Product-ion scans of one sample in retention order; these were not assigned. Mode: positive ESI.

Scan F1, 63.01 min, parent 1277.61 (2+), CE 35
- 1930.5800 <100>
- 1952.9817 <76>
- 1996.2577 <40>
- 1940.5027 <38>
- 1979.8634 <35>
- 1947.1627 <17>
- 1988.3741 <17>
- 1985.6617 <15>
- 1995.5892 <15>
- 1935.9950 <15>

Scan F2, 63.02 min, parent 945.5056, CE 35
- 615.4796 <100>
- 457.3955 <50>
- 439.3801 <47>
- 421.1852 <37>
- 381.4039 <16>
- 579.5399 <14>
- 581.5900 <14>
- 553.1373 <13>
- 597.2437 <10>
- 423.4890 <10>

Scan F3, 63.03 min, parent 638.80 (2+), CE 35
- 621.5524 <100>
- 292.2323 <92>
- 719.5475 <67>

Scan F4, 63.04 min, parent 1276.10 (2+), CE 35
- 1988.9594 <100>
- 1969.5087 <48>
- 1945.7950 <16>
- 1955.9091 <9>
- 1962.7786 <7>
- 1895.6862 <6>
- 1967.1522 <6>
- 1957.7426 <6>
- 1923.7728 <6>
- 1959.7106 <5>

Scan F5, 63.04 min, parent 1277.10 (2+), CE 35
- 1992.8619 <100>
- 1977.5812 <75>
- 1966.3387 <52>
- 1989.0851 <35>
- 1997.1959 <30>
- 1813.2845 <22>
- 1934.4055 <11>
- 1971.1063 <10>
- 1959.6522 <9>
- 1963.0818 <9>

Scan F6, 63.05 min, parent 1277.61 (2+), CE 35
- 1995.4148 <100>
- 1972.0082 <79>
- 1965.8392 <72>
- 1950.8463 <55>
- 1922.7599 <54>
- 1958.0275 <50>
- 1911.5764 <46>
- 1985.2582 <46>
- 1999.8807 <45>
- 1939.2162 <39>

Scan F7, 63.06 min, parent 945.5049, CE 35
- 615.3480 <100>
- 457.3096 <57>
- 439.3386 <51>
- 421.3295 <40>
- 597.4071 <36>
- 571.1833 <15>
- 764.8760 <11>
- 579.3630 <10>
- 553.2366 <9>
- 588.8522 <7>

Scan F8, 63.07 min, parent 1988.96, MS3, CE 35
- 1860.0850 <100>
- 1973.1301 <25>
- 1922.0891 <14>
- 1886.7078 <13>
- 1892.5686 <11>
- 1936.3601 <9>
- 1960.2676 <9>
- 1911.3931 <6>
- 1949.9868 <6>
- 1955.9595 <6>

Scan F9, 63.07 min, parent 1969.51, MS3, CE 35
- 1948.8359 <100>
- 1895.5247 <72>
- 1944.2500 <40>
- 1960.3401 <40>
- 1958.6619 <16>
- 1881.6743 <15>
- 1938.8782 <7>
- 1932.1396 <5>
- 1802.9026 <5>
- 1945.1272 <4>

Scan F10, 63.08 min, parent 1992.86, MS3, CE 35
- 1978.0149 <100>
- 1983.4587 <49>
- 1980.4319 <48>
- 1856.1199 <40>
- 1928.9258 <36>
- 1966.7803 <30>
- 1937.6086 <27>
- 1951.3718 <26>
- 1979.7917 <25>
- 1957.9358 <20>

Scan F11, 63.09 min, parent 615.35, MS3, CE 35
- 597.4749 <100>
- 439.2509 <31>
- 515.6799 <29>
- 421.4023 <24>
- 457.2624 <21>
- 285.3845 <20>
- 419.4003 <15>
- 596.5991 <12>
- 437.2261 <11>
- 397.2225 <11>

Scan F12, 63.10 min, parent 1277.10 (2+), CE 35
- 1960.6306 <100>
- 1959.6492 <69>
- 1934.6536 <67>
- 1974.9006 <23>
- 1968.6212 <20>
- 1932.2433 <15>
- 1991.8304 <11>
- 1849.5403 <9>
- 1925.4993 <8>
- 1997.6256 <8>

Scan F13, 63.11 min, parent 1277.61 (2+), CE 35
- 1993.9929 <100>
- 1963.7423 <60>
- 1956.4377 <49>
- 1984.7120 <27>
- 1963.1407 <26>
- 1950.5302 <18>
- 1978.7205 <16>
- 1988.8878 <15>
- 1857.4230 <14>
- 1909.5597 <14>

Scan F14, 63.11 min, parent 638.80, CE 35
- 364.9749 <100>

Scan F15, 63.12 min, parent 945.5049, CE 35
- 598.3362 <100>
- 421.8062 <58>
- 457.0187 <42>
- 327.3157 <32>
- 616.1346 <29>
- 424.4506 <18>
- 765.6203 <15>
- 634.6998 <12>

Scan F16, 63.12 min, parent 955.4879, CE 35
- 696.9729 <100>
- 676.1520 <77>

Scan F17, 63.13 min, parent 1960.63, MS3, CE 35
- 1911.7869 <100>
- 1950.0759 <38>
- 1946.5811 <21>
- 1915.0247 <14>
- 1922.7900 <12>
- 1902.9165 <11>
- 1870.7129 <10>
- 1936.2280 <8>
- 1785.4551 <6>
- 1909.8616 <6>

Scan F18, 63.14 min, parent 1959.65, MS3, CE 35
- 1947.0808 <100>
- 1952.2351 <93>
- 1919.8958 <82>
- 1895.8721 <60>
- 1953.1069 <41>
- 1900.1191 <39>
- 1889.8701 <36>
- 1902.7737 <35>
- 1931.2087 <31>
- 1898.2512 <31>

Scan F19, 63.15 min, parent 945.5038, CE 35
- 457.3112 <100>
- 615.3594 <95>
- 439.3962 <81>
- 421.2861 <49>
- 597.3192 <39>
- 458.2921 <39>
- 616.4118 <37>
- 422.3215 <37>
- 579.3535 <32>
- 440.4824 <21>

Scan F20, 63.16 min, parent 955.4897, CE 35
- 442.9229 <100>
- 585.9659 <78>
- 817.6619 <54>

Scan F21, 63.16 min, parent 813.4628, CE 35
- 617.3860 <100>
- 616.3398 <42>
- 440.3448 <35>
- 615.6109 <32>
- 457.1749 <27>
- 458.4231 <26>
- 459.3980 <25>
- 441.4796 <20>
- 599.4368 <18>
- 634.9351 <18>

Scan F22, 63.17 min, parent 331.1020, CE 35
- 168.9004 <100>
- 211.0226 <19>
- 263.0457 <7>
- 254.9950 <4>
- 313.1876 <4>
- 145.0593 <4>
- 108.9576 <4>

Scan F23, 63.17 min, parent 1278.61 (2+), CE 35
- 1996.5956 <100>
- 1979.5631 <92>
- 1991.9915 <86>
- 1884.1927 <76>
- 1977.3849 <68>
- 1792.5188 <53>
- 1940.3969 <50>
- 1990.1949 <41>
- 1975.9817 <38>
- 1985.0214 <28>

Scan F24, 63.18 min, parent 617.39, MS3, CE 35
- 566.1362 <100>
- 440.8407 <38>
- 265.1056 <21>
- 441.6249 <20>
- 523.3968 <15>

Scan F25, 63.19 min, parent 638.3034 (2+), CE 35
- 621.2540 <100>
- 587.6319 <73>
- 592.5930 <43>
- 484.7232 <22>

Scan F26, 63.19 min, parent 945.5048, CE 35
- 422.0712 <100>
- 457.5829 <78>
- 290.8596 <57>
- 698.6072 <21>

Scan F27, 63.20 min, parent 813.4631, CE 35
- 617.4357 <100>
- 634.4181 <29>
- 579.1756 <25>
- 616.4797 <22>
- 458.5077 <22>
- 598.5034 <18>
- 440.3892 <16>
- 599.3782 <14>
- 344.0923 <13>
- 258.9890 <12>

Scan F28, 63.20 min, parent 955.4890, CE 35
- 703.2393 <100>
- 927.8793 <81>
- 725.7495 <71>
- 901.5846 <65>
- 435.6507 <62>
- 809.2797 <49>
- 611.1391 <47>

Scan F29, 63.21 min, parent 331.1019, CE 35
- 168.9226 <100>
- 210.9395 <51>
- 108.9692 <15>
- 255.0634 <8>
- 270.7516 <7>
- 229.0189 <6>
- 127.0397 <6>
- 313.1894 <4>

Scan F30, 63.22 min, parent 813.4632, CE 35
- 617.3242 <100>
- 440.3606 <65>
- 457.2503 <61>
- 458.3279 <45>
- 616.4459 <43>
- 441.4207 <39>
- 459.3221 <39>
- 615.3475 <38>
- 599.3311 <32>
- 439.3534 <31>

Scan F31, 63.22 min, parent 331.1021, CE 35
- 168.8764 <100>
- 210.9669 <34>
- 271.0125 <17>
- 108.9068 <15>
- 289.1546 <13>
- 313.1524 <11>
- 329.1255 <7>
- 214.9195 <5>
- 236.1979 <4>

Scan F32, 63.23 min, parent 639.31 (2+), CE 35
- 774.3211 <100>
- 466.3403 <94>
- 319.7833 <60>
- 526.7266 <52>
- 621.6999 <35>
- 484.0678 <34>
- 1164.9509 <23>

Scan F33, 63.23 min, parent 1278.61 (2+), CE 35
- 1961.1354 <100>
- 1967.1078 <100>
- 1996.5970 <82>
- 1899.0780 <79>
- 1816.2429 <33>
- 1952.8751 <31>
- 1975.5359 <28>
- 1965.4501 <25>
- 1950.4993 <17>
- 1845.0800 <11>

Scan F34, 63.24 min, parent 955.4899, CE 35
- 931.1735 <100>
- 778.6240 <46>
- 399.0833 <16>
- 263.0833 <9>

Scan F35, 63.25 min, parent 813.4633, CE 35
- 615.2725 <100>
- 457.2620 <70>
- 439.3312 <48>
- 597.4098 <29>
- 421.3126 <23>
- 633.2604 <14>
- 579.4529 <10>
- 632.6329 <6>
- 381.3708 <4>
- 351.0589 <3>

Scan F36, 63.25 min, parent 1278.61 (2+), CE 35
- 1994.3002 <100>
- 1983.5585 <67>
- 1999.4958 <66>
- 1922.4412 <27>
- 1944.1000 <25>
- 1853.6390 <24>
- 1948.6598 <21>
- 1950.0294 <13>
- 1972.3529 <10>
- 1932.2394 <8>

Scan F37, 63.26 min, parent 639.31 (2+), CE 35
- 488.9803 <100>
- 611.2271 <92>
- 603.6398 <79>
- 573.5546 <71>
- 579.6285 <63>
- 582.6312 <57>
- 910.6818 <40>
- 345.8225 <34>

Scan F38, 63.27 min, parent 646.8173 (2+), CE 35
- 615.1961 <100>
- 823.3007 <94>
- 628.3093 <82>
- 1231.6920 <77>
- 435.3725 <70>
- 610.2215 <61>
- 533.1882 <58>
- 523.3849 <57>
- 285.3514 <37>
- 408.9212 <26>

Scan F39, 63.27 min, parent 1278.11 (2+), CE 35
- 1942.8502 <100>
- 1922.7629 <32>
- 1912.0238 <14>
- 1994.7605 <12>
- 1918.2186 <7>
- 1996.5699 <5>
- 1990.9122 <4>
- 1969.6796 <4>
- 1944.5442 <3>

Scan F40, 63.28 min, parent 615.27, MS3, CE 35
- 597.4543 <100>
- 439.5150 <61>
- 421.4263 <34>
- 579.6052 <28>
- 351.1583 <25>
- 365.3528 <23>
- 457.4739 <12>
- 419.1962 <11>
- 578.9229 <10>
- 303.2153 <10>

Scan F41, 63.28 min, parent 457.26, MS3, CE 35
- 439.2983 <100>
- 421.2757 <43>
- 411.3430 <18>
- 381.4023 <13>
- 303.2037 <12>
- 289.1195 <10>
- 369.5309 <9>
- 245.1570 <9>
- 285.3176 <8>
- 263.0921 <7>

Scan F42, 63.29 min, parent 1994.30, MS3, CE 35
- 1984.6199 <100>
- 1974.1587 <18>
- 1853.3943 <8>
- 1935.8123 <8>
- 1979.1160 <8>
- 1968.0122 <7>
- 1966.7141 <6>
- 1880.5061 <5>
- 1962.1765 <5>
- 1943.1106 <4>

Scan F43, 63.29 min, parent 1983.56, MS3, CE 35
- 1974.0535 <100>
- 1957.3145 <56>
- 1857.3164 <52>
- 1979.2559 <35>
- 1859.8320 <9>
- 1972.0061 <8>
- 1939.6545 <6>
- 1932.0161 <4>
- 1921.8557 <3>

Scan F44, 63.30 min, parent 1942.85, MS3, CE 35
- 1889.3303 <100>
- 1862.4001 <92>
- 1894.3528 <75>
- 1871.6008 <67>
- 1838.2808 <52>
- 1817.3186 <49>
- 1923.7114 <39>
- 1886.3936 <36>
- 1887.9788 <33>
- 1896.3042 <31>

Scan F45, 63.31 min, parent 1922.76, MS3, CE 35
- 1918.0793 <100>
- 1908.9695 <41>
- 1870.4744 <35>
- 1862.4971 <21>
- 1898.1189 <15>
- 1855.5615 <10>
- 1893.4089 <9>
- 1872.6445 <9>
- 1840.3328 <7>
- 1891.4695 <7>

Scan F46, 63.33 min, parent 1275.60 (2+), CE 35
- 1936.7816 <100>
- 1934.0222 <98>
- 1896.3827 <87>
- 1926.5363 <81>
- 1975.2499 <72>
- 1985.8821 <43>
- 1958.9885 <27>
- 1950.9417 <26>
- 1980.2816 <20>
- 1913.8733 <15>

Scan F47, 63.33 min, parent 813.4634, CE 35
- 615.3366 <100>
- 457.2905 <82>
- 439.4309 <52>
- 597.3289 <30>
- 421.3604 <22>
- 633.1547 <13>
- 614.7253 <11>
- 579.3870 <11>
- 632.5434 <6>
- 438.7255 <4>

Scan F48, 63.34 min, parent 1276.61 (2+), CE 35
- 1986.6404 <100>
- 1989.7664 <69>
- 1999.1769 <66>
- 1995.5198 <47>
- 1999.9911 <30>
- 1985.9794 <28>
- 1941.0731 <16>
- 1998.0623 <16>
- 1988.8322 <14>
- 1990.7662 <14>

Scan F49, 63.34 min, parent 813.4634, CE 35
- 615.3191 <100>
- 457.2866 <67>
- 439.3210 <52>
- 597.4009 <26>
- 421.3887 <20>
- 632.8250 <19>
- 616.3466 <9>
- 458.3422 <6>
- 579.4234 <5>
- 440.3489 <4>

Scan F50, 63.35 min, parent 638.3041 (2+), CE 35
- 913.9910 <100>
- 497.7676 <91>
- 594.2957 <67>
- 601.8113 <60>
- 584.6016 <50>
- 303.6479 <40>
- 828.9456 <33>
- 308.8425 <32>
- 255.1966 <28>
- 489.7090 <28>

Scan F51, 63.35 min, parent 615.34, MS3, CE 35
- 597.4749 <100>
- 579.4275 <57>
- 439.4423 <46>
- 421.3597 <28>
- 381.0872 <15>
- 419.3625 <14>
- 351.1020 <13>
- 587.5992 <9>
- 215.1134 <9>
- 335.7423 <8>

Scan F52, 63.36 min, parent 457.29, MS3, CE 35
- 439.3822 <100>
- 421.3187 <94>
- 427.0096 <15>
- 219.2571 <12>
- 287.1646 <11>
- 409.6490 <10>
- 173.0307 <8>
- 271.1852 <8>
- 215.3444 <7>
- 206.9372 <7>

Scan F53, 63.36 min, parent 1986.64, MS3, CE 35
- 1960.4343 <100>
- 1957.5291 <99>
- 1924.7878 <35>
- 1946.7749 <20>
- 1966.3167 <20>
- 1950.3022 <15>
- 1821.5271 <14>
- 1886.7400 <14>
- 1893.4268 <14>
- 1980.9031 <13>

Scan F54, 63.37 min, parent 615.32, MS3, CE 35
- 597.3875 <100>
- 579.5640 <44>
- 439.3903 <23>
- 351.2177 <18>
- 457.4655 <14>
- 421.6312 <13>
- 262.9895 <10>
- 391.1318 <9>
- 561.2466 <9>
- 363.5882 <8>

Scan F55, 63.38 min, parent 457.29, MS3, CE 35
- 439.4762 <100>
- 421.5606 <79>
- 275.2189 <25>
- 411.3560 <25>
- 187.2734 <21>
- 391.5895 <16>
- 381.3027 <15>
- 233.2897 <15>
- 291.1175 <12>
- 287.5079 <11>

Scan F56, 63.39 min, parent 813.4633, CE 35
- 615.3869 <100>
- 457.3305 <72>
- 439.3729 <56>
- 597.2581 <34>
- 421.4031 <24>
- 633.0555 <20>
- 579.4327 <9>
- 381.3611 <4>
- 614.0880 <4>
- 650.9644 <3>

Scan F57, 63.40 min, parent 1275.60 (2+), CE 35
- 1942.8334 <100>
- 1926.5675 <63>
- 1985.9525 <63>
- 1992.2694 <62>
- 1888.7571 <58>
- 1901.8502 <38>
- 1961.6149 <33>
- 1960.1813 <28>
- 1952.5763 <27>
- 1989.8015 <25>

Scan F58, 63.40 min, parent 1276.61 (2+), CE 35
- 1996.2665 <100>
- 1955.8580 <88>
- 1904.6960 <40>
- 1960.3907 <24>
- 1997.7683 <23>
- 1925.2186 <20>
- 1949.7301 <20>
- 1983.7924 <19>
- 1948.2762 <16>
- 1991.2751 <9>

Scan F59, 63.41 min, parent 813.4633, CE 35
- 615.2479 <100>
- 457.2662 <86>
- 439.2687 <60>
- 616.3480 <36>
- 597.2491 <25>
- 632.9593 <21>
- 458.3993 <20>
- 421.3254 <20>
- 598.3475 <10>
- 440.3553 <9>

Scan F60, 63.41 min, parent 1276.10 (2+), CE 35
- 1993.9130 <100>
- 1997.6263 <39>
- 1984.9008 <33>
- 1996.6656 <33>
- 1992.2513 <25>
- 1954.6808 <25>
- 1981.6444 <23>
- 1976.1869 <22>
- 1894.6486 <18>
- 1958.7889 <13>

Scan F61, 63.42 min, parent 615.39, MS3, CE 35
- 597.4219 <100>
- 439.3936 <25>
- 579.2766 <21>
- 419.0314 <14>
- 301.4514 <11>
- 421.0425 <10>
- 557.6531 <10>
- 539.3043 <10>
- 455.4874 <9>
- 271.3856 <9>

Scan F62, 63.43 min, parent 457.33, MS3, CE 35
- 439.4736 <100>
- 421.3330 <65>
- 403.3693 <15>
- 147.1649 <11>
- 411.3323 <10>
- 381.5165 <9>
- 409.4669 <9>
- 219.0345 <7>
- 283.3392 <6>
- 369.4603 <6>

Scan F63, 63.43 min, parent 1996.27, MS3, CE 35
- 1958.5305 <100>
- 1994.6970 <73>
- 1911.1633 <36>
- 1993.1819 <26>
- 1981.3425 <26>
- 1976.7991 <23>
- 1963.9561 <16>
- 1876.7473 <9>
- 1952.8369 <7>
- 1919.5759 <7>

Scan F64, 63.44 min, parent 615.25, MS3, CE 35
- 597.4285 <100>
- 439.3740 <58>
- 579.4166 <49>
- 351.1448 <24>
- 365.2715 <20>
- 485.4393 <20>
- 421.5976 <15>
- 537.6340 <13>
- 363.5295 <12>
- 569.8027 <11>

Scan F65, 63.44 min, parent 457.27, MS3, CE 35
- 439.4742 <100>
- 421.3568 <66>
- 403.4257 <15>
- 247.2958 <12>
- 303.1783 <10>
- 219.1284 <9>
- 367.2487 <9>
- 325.2214 <9>
- 343.5462 <8>
- 203.3572 <8>

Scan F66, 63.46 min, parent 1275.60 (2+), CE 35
- 1992.1257 <100>
- 1963.3070 <33>
- 1983.6176 <19>
- 1967.2614 <15>
- 1949.1029 <11>
- 1996.6150 <10>
- 1999.5812 <8>
- 1946.5916 <6>
- 1961.0726 <5>
- 1947.5223 <5>

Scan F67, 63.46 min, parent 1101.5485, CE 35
- 755.7947 <100>
- 579.5187 <56>

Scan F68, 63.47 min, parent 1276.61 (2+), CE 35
- 1998.3158 <100>
- 1953.1140 <71>
- 1973.6672 <42>
- 1970.9052 <27>
- 1842.4576 <24>
- 1974.2828 <13>
- 1902.7889 <13>
- 1745.9070 <13>
- 1980.6288 <12>
- 1968.2972 <10>

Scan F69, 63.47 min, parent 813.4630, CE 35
- 615.3485 <100>
- 457.2475 <65>
- 439.2914 <51>
- 616.3938 <39>
- 597.3405 <24>
- 458.2753 <20>
- 421.3393 <19>
- 440.3354 <19>
- 633.2089 <16>
- 598.4108 <9>

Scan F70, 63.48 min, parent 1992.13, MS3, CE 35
- 1965.0825 <100>
- 1988.6375 <26>
- 1986.3687 <26>
- 1973.0308 <15>
- 1950.5332 <14>
- 1975.6501 <13>
- 1905.7810 <8>
- 1961.6755 <7>
- 1969.6487 <5>
- 1953.1611 <5>

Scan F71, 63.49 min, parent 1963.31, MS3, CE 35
- 1955.2651 <100>
- 1846.6196 <73>
- 1913.0127 <52>
- 1954.1001 <39>
- 1928.5037 <19>
- 1900.0256 <18>
- 1875.1355 <17>
- 1944.9617 <14>
- 1910.0977 <11>
- 1945.6165 <11>

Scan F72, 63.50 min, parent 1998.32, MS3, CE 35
- 1948.2524 <100>
- 1949.1287 <75>
- 1996.4915 <44>
- 1952.4211 <33>
- 1994.4465 <31>
- 1976.3347 <17>
- 1970.0195 <16>
- 1945.8308 <16>
- 1984.2693 <12>
- 1902.1912 <11>

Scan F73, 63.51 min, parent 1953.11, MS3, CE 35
- 1908.0872 <100>
- 1947.6560 <53>
- 1867.9236 <40>
- 1890.8433 <16>
- 1903.8220 <15>
- 1951.1836 <14>
- 1845.3813 <14>
- 1886.5527 <13>
- 1913.0652 <12>
- 1942.8689 <11>

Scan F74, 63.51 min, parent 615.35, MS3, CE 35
- 597.5292 <100>
- 351.3347 <32>
- 579.2892 <30>
- 333.0908 <27>
- 493.4866 <25>
- 365.1509 <25>
- 421.1852 <23>
- 439.4740 <18>
- 507.1509 <17>
- 527.4279 <13>

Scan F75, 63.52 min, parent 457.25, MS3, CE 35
- 439.5602 <100>
- 421.5639 <58>
- 289.3853 <16>
- 229.3257 <15>
- 147.2304 <9>
- 247.2438 <8>
- 227.1266 <8>
- 233.1571 <8>
- 411.3142 <7>
- 381.4715 <6>

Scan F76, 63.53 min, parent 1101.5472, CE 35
- 1082.4355 <100>
- 528.0043 <40>
- 636.9042 <23>

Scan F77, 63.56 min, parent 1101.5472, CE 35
- 953.3279 <100>
- 961.7261 <64>

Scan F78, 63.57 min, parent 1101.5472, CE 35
- 874.5428 <100>
- 839.4393 <72>

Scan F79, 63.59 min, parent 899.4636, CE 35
- 881.0388 <100>
- 880.1350 <51>
- 786.1613 <48>
- 421.0935 <36>
- 457.4439 <35>
- 615.3664 <33>
- 862.9260 <24>
- 284.1136 <23>
- 466.5489 <22>
- 777.6336 <17>

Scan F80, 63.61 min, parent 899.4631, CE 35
- 752.2913 <100>
- 853.5801 <63>
- 869.5416 <55>
- 643.5521 <39>
- 406.7523 <35>
- 881.3549 <33>
- 862.8359 <32>
- 533.6655 <22>
- 633.6444 <14>
- 457.6840 <14>

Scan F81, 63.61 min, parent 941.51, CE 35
- 814.8152 <100>
- 597.4086 <87>
- 892.9260 <63>
- 794.9598 <61>
- 806.9489 <46>
- 432.3397 <42>
- 880.6413 <38>
- 881.7267 <37>
- 873.2806 <28>
- 290.8760 <28>

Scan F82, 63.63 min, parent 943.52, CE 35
- 599.8000 <100>
- 439.1772 <28>
- 596.7193 <19>
- 617.0402 <18>

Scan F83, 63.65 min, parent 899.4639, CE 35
- 633.4844 <100>
- 862.2563 <92>
- 739.2851 <87>
- 786.4633 <87>
- 421.4877 <83>
- 841.7855 <80>
- 881.3469 <75>
- 611.5136 <71>
- 863.2188 <65>
- 661.8380 <60>

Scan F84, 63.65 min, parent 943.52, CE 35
- 797.2704 <100>
- 901.6346 <93>
- 510.9681 <80>
- 774.6192 <52>
- 851.5112 <40>
- 742.4522 <34>
- 450.9955 <19>
- 925.5812 <17>

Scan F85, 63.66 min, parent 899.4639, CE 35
- 691.8687 <100>
- 484.9081 <64>
- 634.1865 <52>
- 882.0057 <42>
- 628.8246 <41>
- 616.5535 <34>
- 737.6646 <32>
- 648.0655 <24>
- 862.2966 <17>

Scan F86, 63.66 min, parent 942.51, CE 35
- 882.8099 <100>
- 738.7051 <96>
- 564.1926 <85>
- 618.7938 <81>
- 852.2715 <55>
- 598.6116 <52>
- 924.6863 <47>
- 439.2625 <33>

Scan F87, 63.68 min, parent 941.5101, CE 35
- 598.3352 <100>
- 924.6425 <56>
- 440.4208 <50>
- 422.4898 <34>
- 424.9503 <29>
- 864.3863 <22>
- 469.5649 <20>

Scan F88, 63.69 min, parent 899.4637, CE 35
- 764.2242 <100>
- 775.0742 <94>
- 882.4726 <52>
- 257.1024 <26>

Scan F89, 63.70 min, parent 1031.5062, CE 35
- 849.0320 <100>
- 425.2612 <89>
- 882.5033 <77>
- 995.1163 <54>
- 957.7738 <39>

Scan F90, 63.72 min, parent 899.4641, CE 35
- 738.1337 <100>
- 780.4312 <96>
- 424.9127 <67>

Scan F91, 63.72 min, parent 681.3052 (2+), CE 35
- 1011.3608 <100>
- 649.3362 <76>
- 571.2403 <65>

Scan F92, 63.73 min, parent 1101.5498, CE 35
- 1084.4874 <100>
- 786.3015 <80>
- 1029.5369 <19>

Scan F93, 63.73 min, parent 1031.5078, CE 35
- 1012.4073 <100>
- 924.6942 <99>
- 995.3569 <78>

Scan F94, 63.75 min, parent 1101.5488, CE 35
- 894.2726 <100>
- 1094.9614 <32>
- 1039.1807 <18>
- 532.0487 <16>
- 750.8262 <15>
- 1058.9321 <12>

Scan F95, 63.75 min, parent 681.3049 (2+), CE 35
- 616.0967 <100>
- 499.2070 <85>
- 1156.4333 <80>
- 663.3138 <72>
- 415.3198 <70>
- 576.4846 <39>
- 651.8030 <37>
- 348.2694 <34>
- 485.2360 <28>
- 411.4900 <28>

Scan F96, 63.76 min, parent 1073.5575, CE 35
- 1001.2485 <100>
- 555.2328 <100>
- 537.3218 <41>

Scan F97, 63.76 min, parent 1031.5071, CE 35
- 995.2936 <100>
- 309.8929 <22>
- 851.4325 <15>
- 758.8063 <15>
- 516.2946 <4>

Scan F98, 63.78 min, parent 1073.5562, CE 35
- 402.8446 <100>
- 1005.8149 <95>
- 961.4110 <53>
- 817.1605 <41>
- 444.4535 <38>

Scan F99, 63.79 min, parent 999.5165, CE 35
- 434.7830 <100>
- 691.4714 <88>
- 594.3358 <78>
- 923.1063 <61>

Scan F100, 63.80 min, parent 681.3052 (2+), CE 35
- 479.3504 <100>
- 571.1741 <97>
- 871.9185 <91>
- 519.2645 <89>
- 492.7479 <46>
- 1193.3035 <44>
- 277.0117 <34>
- 663.7612 <34>
- 726.6271 <29>

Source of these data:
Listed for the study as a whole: food metagenome, blank sample
MS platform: LTQ-FT (Thermo Fisher Scientific)
Sample: organism: food metagenome; food: Tofu
Study: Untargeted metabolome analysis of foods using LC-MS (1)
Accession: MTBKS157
